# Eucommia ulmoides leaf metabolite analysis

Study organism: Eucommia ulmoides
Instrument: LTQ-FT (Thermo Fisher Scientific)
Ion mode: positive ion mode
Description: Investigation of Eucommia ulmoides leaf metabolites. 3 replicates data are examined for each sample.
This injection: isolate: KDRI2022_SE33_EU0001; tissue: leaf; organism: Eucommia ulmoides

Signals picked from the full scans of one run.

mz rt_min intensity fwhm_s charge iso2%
773.410 46.05 1.3e5 11 1 -
1023.552 46.05 8.7e4 12 1 -
1002.602 46.17 1.2e5 10 1 17
1007.557 46.17 1.1e5 10 1 18
770.470 46.36 3.8e5 11 1 7
775.425 46.36 3.1e5 11 1 8
770.430 46.36 7.8e4 11 1 8
557.384 46.44 8.3e4 11 1 8
701.427 46.44 8.0e4 11 1 8
759.431 46.47 4.6e5 13 1 11
754.475 46.47 2.5e5 11 1 13
759.392 46.47 1.1e5 13 1 -
719.437 46.47 1.0e5 11 1 13
759.416 46.47 9.2e4 15 1 20
773.409 46.61 1.5e5 10 1 -
872.539 46.82 1.7e5 14 1 14
877.494 46.82 1.5e5 14 1 11
856.544 46.97 2.2e5 22 1 10
861.499 46.97 2.0e5 24 1 11
757.414 47.01 4.0e5 10 1 11
752.459 47.01 1.9e5 9 1 10
845.504 47.19 1.1e5 20 1 17
840.549 47.19 8.3e4 20 1 13
859.483 47.43 1.3e5 34 1 -
742.475 47.71 2.1e5 23 1 9
747.430 47.71 1.7e5 25 1 12
854.528 47.71 1.3e5 12 1 12
763.425 47.71 9.2e4 23 - -
758.470 47.71 8.7e4 23 1 15
621.271 47.89 1.2e5 32 1 7
843.488 47.93 1.6e5 29 1 12
842.565 48.14 1.4e5 29 1 10
847.520 48.17 1.5e5 31 1 13
856.544 48.25 1.1e5 14 1 23
861.499 48.25 9.2e4 12 1 16
843.489 48.29 7.8e4 11 1 -
905.489 48.47 1.3e5 20 1 17
900.533 48.47 1.2e5 23 1 12
779.457 48.51 1.2e5 31 1 7
841.473 48.51 1.1e5 13 1 -
840.549 48.59 1.8e5 14 1 -
845.504 48.59 1.2e5 16 1 17
859.483 48.59 1.1e5 14 1 15
1123.680 48.70 2.2e5 662 1 -
841.473 48.88 1.3e5 12 1 -
829.510 48.91 2.7e5 12 1 12
824.554 48.91 1.3e5 12 1 10
771.506 48.91 1.2e5 12 1 13
843.489 49.13 2.5e5 26 1 12
843.440 49.13 8.5e4 14 1 9
838.533 49.17 1.1e5 16 1 15
991.562 49.32 8.1e4 31 1 20
986.607 49.36 9.2e4 35 1 17
827.494 49.53 2.8e5 15 1 15
841.473 49.53 1.4e5 17 1 7
822.538 49.53 1.1e5 13 1 14
754.475 49.69 8.4e4 21 1 13
759.430 49.72 1.3e5 21 1 11
308.001 50.14 9.8e4 10 1 82
609.257 50.18 1.1e5 173 - -
811.421 50.25 1.0e5 173 1 -
609.272 50.25 8.8e4 148 - -
810.401 51.55 7.9e4 173 2 -
810.418 51.74 2.6e5 173 2 -
609.281 51.78 8.7e5 54 1 -
